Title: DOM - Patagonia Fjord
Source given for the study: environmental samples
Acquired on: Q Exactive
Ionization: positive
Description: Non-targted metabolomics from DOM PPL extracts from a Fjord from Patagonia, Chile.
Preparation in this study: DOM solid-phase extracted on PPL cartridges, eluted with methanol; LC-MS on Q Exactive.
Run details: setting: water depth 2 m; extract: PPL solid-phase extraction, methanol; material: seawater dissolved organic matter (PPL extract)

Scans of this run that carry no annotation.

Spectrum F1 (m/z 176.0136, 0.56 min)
>25%: m/z 106.9920,125.0026
5-25%: m/z 78.9973,97.0077,158.0030,176.0135
<5%: m/z 130.0080,148.0184

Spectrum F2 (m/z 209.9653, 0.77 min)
>25%: m/z 97.0077,120.0236,130.0080,148.0185
5-25%: m/z 78.9973,172.9413,186.9581,204.9690
<5%: m/z 102.0130,118.8807,175.0597,176.9742,190.9526

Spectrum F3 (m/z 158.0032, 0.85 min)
>25%: m/z 97.0076,106.9919,125.0025
5-25%: m/z 78.9972
<5%: m/z 148.0184,158.0028

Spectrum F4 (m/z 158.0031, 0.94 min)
>25%: m/z 97.0076,106.9919,125.0024
5-25%: m/z 78.9972,85.0648
<5%: m/z 86.0965,130.0078,148.0183,158.0027

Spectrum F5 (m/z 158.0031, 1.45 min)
>25%: m/z 97.0077,106.9920,125.0026
5-25%: m/z 78.9973
<5%: m/z 148.0185,158.0028

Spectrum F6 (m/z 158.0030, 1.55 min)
>25%: m/z 97.0077,106.9920,125.0026
5-25%: m/z 78.9973
<5%: m/z 98.0601,148.0185,158.0028

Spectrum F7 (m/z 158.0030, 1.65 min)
>25%: m/z 97.0077,106.9920,125.0026
5-25%: m/z 78.9973
<5%: m/z 76.0396,98.0601,148.0186,158.0032

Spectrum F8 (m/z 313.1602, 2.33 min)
>25%: m/z 125.0190,153.0503,197.0765,293.1541
5-25%: m/z 135.0393,179.0660,249.1283,295.0902,295.1281,296.1136
<5%: m/z 95.0492,97.0648,107.0085,109.0648,123.0387,124.0758,147.0804,151.0346,151.0545,161.0595,161.0961,175.0755,177.0910,179.0851,182.0814,189.0900,221.0989,249.0782,250.1078,253.1207,265.1223,267.0952,267.1353,268.1185,277.1151,278.1028

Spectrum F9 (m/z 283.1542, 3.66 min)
>25%: m/z 95.0492,99.0441,109.0649,123.0805,125.0598,187.1118,189.0911,205.1223,207.1015,247.1330,265.1433,283.1521
5-25%: m/z 93.0700,95.0856,105.0700,107.0856,111.0805,119.0856,121.0649,127.0754,135.0805,137.0599,137.0962,139.0755,145.1013,147.0804,149.0962,159.1169,161.0962,165.0909,167.1067,177.0909,183.1016,201.1276,219.1380,229.1225

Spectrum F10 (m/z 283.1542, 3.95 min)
>25%: m/z 95.0491,99.0440,225.1120,247.1328,265.1430,283.1521
5-25%: m/z 93.0699,95.0855,99.0804,105.0699,107.0855,109.0648,111.0804,119.0855,123.0804,125.0597,125.0961,127.0753,135.0803,137.0597,137.0960,145.1012,147.0804,149.0962,153.0910,159.1169,161.0961,165.0910,177.0909,183.1014,187.1117,189.0910,205.1222,207.1014,219.1376,229.1222

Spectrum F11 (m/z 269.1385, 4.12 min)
>25%: m/z 99.0440,109.0648,123.0804,141.0909,169.0860,173.0961,187.0964,211.0964,233.1172,251.1276,269.1361
5-25%: m/z 81.0700,93.0699,95.0491,95.0855,99.0804,105.0699,107.0855,111.0804,119.0855,125.0961,127.0753,131.0855,135.0804,145.1011,147.0804,149.0961,151.0754,153.0910,163.1117,175.0753,187.1119,191.1065,193.0858,205.1221,215.1070

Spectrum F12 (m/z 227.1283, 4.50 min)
>25%: m/z 99.0441,107.0856,109.0649,121.1012,123.0805,127.0754,149.0962,151.0754,163.1118,167.1068,169.0860,183.1016,191.1067,209.1174,227.1259
5-25%: m/z 81.0701,83.0493,85.0649,93.0700,95.0492,95.0856,97.0649,105.0700,111.0441,111.0804,121.0649,125.0597,125.0962,131.0856,135.0804,139.0754,139.1117,145.1012,153.0911,167.0704,177.0910

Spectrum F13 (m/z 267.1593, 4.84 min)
>25%: m/z 99.0441,109.0648,149.0961,173.0961,191.1066,231.1380,249.1485,267.1571
5-25%: m/z 83.0493,85.0649,93.0700,95.0492,97.0649,105.0699,107.0855,111.0805,119.0855,121.0648,121.1012,123.0804,125.0598,127.0753,131.0855,133.1012,135.0804,139.0753,145.1012,147.0804,153.0910,161.0961,165.0910,167.1067,171.1168,189.1274,209.1172,213.1274

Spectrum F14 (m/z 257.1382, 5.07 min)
>25%: m/z 101.0597,111.0440,111.0804,113.0596,193.1223,257.1360
5-25%: m/z 83.0493,97.0648,107.0855,109.0648,115.0753,119.0855,123.1167,129.0545,139.0753,147.1168,151.1117,157.0860,165.1274,175.0966,175.1118,183.1016,203.1065,211.1327,221.1173,239.1278
<5%: m/z 95.0855,99.0441,123.0804,127.0753,133.1011,135.0803,137.0961,165.0910,179.1066,183.1376

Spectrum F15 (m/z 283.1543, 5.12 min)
>25%: m/z 83.0493,93.0699,95.0492,95.0855,97.0648,99.0441,107.0855,109.0648,111.0804,119.0855,121.0648,123.0804,125.0597,135.0804,137.0961,139.0754,145.1012,147.0804,149.0961,159.1169,161.0961,163.0753,163.1117,165.0910,173.0961,179.1066,183.1017,187.1117,205.1224,207.1015,209.0808,223.1329,247.1331,265.1434,283.1519
5-25%: m/z 219.1020

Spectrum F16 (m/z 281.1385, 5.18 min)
>25%: m/z 99.0441,263.1282,281.1366
5-25%: m/z 85.0649,93.0699,95.0492,97.0648,105.0699,107.0856,109.0648,111.0804,119.0856,121.0648,123.0805,125.0598,125.0961,135.0804,137.0597,139.0754,147.0805,149.0962,151.0754,153.0911,157.1012,161.0962,163.0754,165.0910,175.1118,177.0907,189.0912,189.1269,203.1065,217.1225,221.1170,235.1328,245.1176

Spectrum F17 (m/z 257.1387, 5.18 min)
>25%: m/z 111.0805,113.0598,123.0805,151.1118,179.1068,193.1225,221.1175,257.1361
5-25%: m/z 81.0701,85.0650,93.0700,95.0492,95.0856,97.0649,99.0442,101.0598,105.0700,107.0856,109.0649,109.1013,111.0442,119.0856,123.1168,125.0962,133.1012,137.0961,147.1169,161.0963,165.0912,175.1119,197.1161,203.1067,207.1018,211.1323,214.1227,239.1279

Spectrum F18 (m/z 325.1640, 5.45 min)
>25%: m/z 325.1620
5-25%: m/z 93.0699,95.0492,95.0856,97.0649,99.0441,107.0856,109.0648,111.0805,119.0855,121.0649,123.0804,125.0961,133.1011,135.0803,145.1012,149.0961,151.0754,153.0909,161.0962,165.0911,191.1064,197.0785,247.1329,289.1430,307.1533
<5%: m/z 81.0701,85.0649,105.0699,125.0597,139.0754,147.0805,173.0962,187.1118,205.1227,261.1483

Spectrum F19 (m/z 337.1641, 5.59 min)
>25%: m/z 337.1624
5-25%: m/z 95.0492,99.0441,107.0855,109.0649,123.0804,135.0804,277.1053,301.1437,301.1802,305.1377,319.1537,319.1901
<5%: m/z 85.0649,93.0700,95.0856,105.0698,111.0805,119.0856,121.1012,125.0598,125.0961,133.1013,145.1013,147.0803,149.0962,151.0755,153.0911,157.1013,159.1168,161.0961,165.0910,175.1118,191.1065,259.1324,273.1485

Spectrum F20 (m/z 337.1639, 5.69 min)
>25%: m/z 337.1625
5-25%: m/z 93.0700,95.0492,95.0856,99.0441,105.0699,107.0856,109.0648,109.1012,111.0441,111.0804,119.0855,121.1011,123.0805,125.0598,125.0961,133.1012,135.0804,137.0961,145.1012,149.0962,153.0910,159.1169,161.0962,165.0911,171.1169,173.0962,175.1117,191.1066,209.1167,219.1381,273.1487,301.1440,301.1801,319.1535,319.1907

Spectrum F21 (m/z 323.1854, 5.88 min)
>25%: m/z 123.0805,287.1642,305.1746,323.1833
5-25%: m/z 85.0649,93.0700,95.0492,95.0855,97.0285,99.0441,105.0699,107.0855,109.0648,111.0441,111.0805,119.0855,121.0649,125.0961,131.0855,133.1012,135.0804,137.0962,139.0754,145.1012,149.0962,153.0910,159.1170,161.0961,165.0911,175.1118,177.0910,185.0807,189.1273,247.1329,269.1537,305.1382

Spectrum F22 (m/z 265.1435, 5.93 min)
>25%: m/z 247.1329,265.1418
5-25%: m/z 85.0649,93.0700,95.0492,99.0441,105.0699,107.0856,109.0648,111.0441,113.0597,119.0855,121.0648,121.1012,123.0804,125.0597,133.1011,135.0804,145.1012,147.0804,149.0961,159.1169,161.0961,163.1118,165.0910,173.0963,177.0909,187.1117,189.0909,191.1065,201.1274,205.0858,205.1223,207.1016,219.1379,229.1223

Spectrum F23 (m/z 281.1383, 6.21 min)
>25%: m/z 99.0441,281.1366
5-25%: m/z 83.0493,93.0699,95.0492,105.0699,107.0855,109.0648,111.0804,119.0855,121.0648,121.1011,123.0804,127.0753,131.0856,133.1012,135.0804,145.1012,149.0961,153.0910,161.0961,171.1168,173.0961,175.1118,181.0861,185.1324,189.1273,191.1066,203.1065,213.1273,217.1225,221.1171,231.1379,249.1106,263.1281,263.1642

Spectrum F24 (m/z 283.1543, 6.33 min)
>25%: m/z 81.0701,85.0649,93.0699,95.0492,95.0856,97.0648,99.0441,105.0699,107.0855,109.0648,111.0805,119.0855,121.1012,123.0805,125.0961,127.0754,133.1012,135.0804,139.0754,145.1012,147.1169,149.0962,151.1118,159.1169,169.1223,175.1118,187.1118,203.1796,205.1225,219.1380,223.1328,233.1536,247.1332,251.1642,265.1434,283.1521

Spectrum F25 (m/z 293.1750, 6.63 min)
>25%: m/z 123.0804,175.1117,211.1324,235.1319,275.1642,293.1729
5-25%: m/z 81.0700,85.0649,93.0699,95.0855,99.0440,105.0699,107.0855,109.0648,119.0856,125.0597,125.0961,127.0753,131.0855,133.1012,135.0804,145.1012,147.1168,149.0961,151.1117,153.0910,155.0685,157.1012,163.0753,165.0910,173.0958,189.1273,193.1222,215.1429,217.1223,257.1536

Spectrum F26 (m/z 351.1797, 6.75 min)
>25%: m/z 99.0441,351.1777
5-25%: m/z 85.0649,93.0700,95.0492,95.0856,105.0699,107.0856,109.0649,111.0804,119.0856,121.0649,123.0805,125.0598,125.0961,127.0754,131.0856,133.1011,135.0804,145.1012,147.1168,149.0962,151.1119,153.0910,157.1011,159.1169,165.0911,171.1166,175.1117,183.1015,193.1223,205.1223,287.1641,315.1958,333.1689,333.2060

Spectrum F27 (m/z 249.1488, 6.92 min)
>25%: m/z 119.0855,121.0648,123.0804,203.1431,231.1378,249.1454
5-25%: m/z 81.0701,93.0699,95.0492,95.0855,99.0441,105.0700,107.0855,109.0648,109.1012,121.1012,131.0855,133.1012,135.0804,143.0855,145.1012,147.0804,147.1168,149.0962,157.1013,161.0962,171.1167,173.0962,173.1325,175.1118,185.1324,189.0910,189.1273,191.1066,213.1275,231.1013

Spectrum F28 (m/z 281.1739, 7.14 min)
>25%: m/z 281.1724
5-25%: m/z 81.0701,93.0699,95.0855,97.0649,99.0441,105.0699,107.0855,109.0648,109.1012,111.0805,119.0856,121.1012,123.0804,125.0961,133.1012,135.0804,145.1012,147.1168,149.0962,153.0910,159.1169,161.0962,161.1325,175.1118,189.1274,193.1222,201.1637,203.1067,221.1170,263.1642
<5%: m/z 95.0492,99.0804,235.1329,245.1537,263.1280

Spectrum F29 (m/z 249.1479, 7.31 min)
>25%: m/z 249.1467
5-25%: m/z 93.0700,95.0492,99.0441,105.0699,107.0856,109.0649,111.0805,119.0855,121.0648,121.1012,123.0805,131.0855,133.1012,135.0804,143.0855,145.1012,147.0805,147.1169,149.0962,157.1013,161.0961,161.1325,171.1168,173.0961,175.1117,185.1325,189.0911,189.1273,191.1067,203.1060,203.1429,213.1274,217.1052,231.1021,231.1378

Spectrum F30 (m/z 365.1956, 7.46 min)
>25%: m/z 365.1938
5-25%: m/z 95.0493,99.0441,107.0857,109.0649,123.0806,135.0806,149.0962,165.0912,333.1680,347.1849
<5%: m/z 81.0701,83.0493,85.0649,93.0700,95.0857,97.0649,105.0700,111.0806,119.0856,121.0649,125.0598,125.0962,133.1013,145.1014,159.1170,161.0963,173.0962,175.1118,187.1117,205.1223,287.1643,301.1801,305.1741,321.2042,329.1751

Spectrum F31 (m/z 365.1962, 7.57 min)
>25%: m/z 99.0441,123.0805,365.1931
5-25%: m/z 81.0701,85.0649,93.0699,95.0492,95.0856,107.0855,109.0648,111.0806,119.0855,121.0647,125.0598,125.0961,133.1011,135.0803,137.0596,137.0962,145.1011,147.0805,149.0962,153.0910,159.1169,161.0963,165.0910,183.1016,187.1116,191.1064,209.1172,267.1588,305.1368,305.1737,329.1748,333.1688,347.1853

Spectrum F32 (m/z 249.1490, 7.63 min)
>25%: m/z 95.0492,189.1274,231.1381
5-25%: m/z 93.0700,99.0442,105.0700,107.0856,109.0649,111.0806,119.0856,121.0649,121.1012,123.0805,131.0856,133.1013,135.0805,145.1013,147.0806,147.1169,149.0963,153.0912,161.0962,161.1325,165.0912,171.1169,173.0963,175.1118,185.1326,189.0912,189.1636,191.1069,203.1068,203.1433,207.1381,213.1276,231.1027

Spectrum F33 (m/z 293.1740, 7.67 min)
>25%: m/z 293.1725
5-25%: m/z 81.0701,93.0700,95.0492,95.0856,97.0649,99.0441,105.0700,107.0856,109.0649,119.0856,121.1013,123.0805,133.1012,135.0806,139.0755,145.1012,149.0964,157.1012,159.1170,161.0964,165.0911,173.0963,173.1327,175.1119,187.1121,205.1565,215.1073,215.1431,217.1229,233.1175,233.1535,257.1536,261.1121,275.1282,275.1632

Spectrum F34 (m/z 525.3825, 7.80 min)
>25%: m/z 138.1279,236.1049
5-25%: m/z 427.4050,525.3818
<5%: m/z 84.0810,93.0701,109.0650,140.1434

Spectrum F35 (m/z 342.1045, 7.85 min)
>25%: m/z 285.0099,324.0935
5-25%: m/z 268.9785,284.0259,308.0621,342.1041
<5%: m/z 266.0149,266.9991,282.0466,283.0306,292.0309,303.0203

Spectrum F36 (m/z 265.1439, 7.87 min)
>25%: m/z 205.1225,247.1331,265.1419
5-25%: m/z 81.0701,93.0700,95.0493,95.0857,99.0442,105.0700,107.0856,109.0649,109.1013,119.0856,121.1013,123.0805,131.0856,133.1012,135.0805,137.0599,137.0961,145.1013,147.0805,149.0963,159.1170,161.0962,162.0080,163.1119,165.0912,187.1119,189.0912,191.1067,201.1275,207.1017,219.1382,229.1228,247.1696

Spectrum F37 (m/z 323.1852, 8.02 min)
>25%: m/z 323.1833
5-25%: m/z 81.0701,93.0699,95.0491,95.0856,97.0649,99.0441,101.0597,105.0699,107.0855,109.0649,111.0804,119.0855,121.0648,121.1012,123.0804,125.0597,125.0961,131.0855,133.1011,135.0804,137.0961,139.0753,145.1011,149.0961,157.1013,159.1168,161.0962,165.0910,175.1117,179.1064,183.1017,245.1537,249.1464,287.1643,305.1747

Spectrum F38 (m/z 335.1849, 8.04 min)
>25%: m/z 335.1832
5-25%: m/z 81.0700,85.0649,93.0699,95.0491,95.0856,99.0440,105.0699,107.0855,109.0648,111.0804,119.0855,121.0647,121.1012,123.0804,125.0960,133.1011,135.0804,145.1012,147.1168,149.0961,151.0753,151.1118,157.1012,159.1170,161.0962,167.1067,171.1167,175.1118,189.1272,207.1378,277.1414,299.1640,299.2005,317.1746,317.2114

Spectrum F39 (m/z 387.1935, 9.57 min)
>25%: m/z 175.0155,331.1305
5-25%: m/z 83.0493,101.0597,231.0781,275.0679,387.1887
<5%: m/z 227.0467

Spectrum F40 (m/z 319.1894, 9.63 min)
>25%: m/z 319.1878
5-25%: m/z 81.0701,85.0649,93.0699,95.0492,95.0856,107.0855,109.0649,109.1012,119.0857,121.1013,123.0804,133.1011,145.1013,159.1170,301.1787,301.2155
<5%: m/z 99.0441,105.0700,111.0805,121.0649,125.0961,131.0856,135.0805,147.0803,147.1168,149.0962,157.1013,161.0960,171.1167,173.0965,173.1326,175.1118,191.1058,259.1680,273.1841
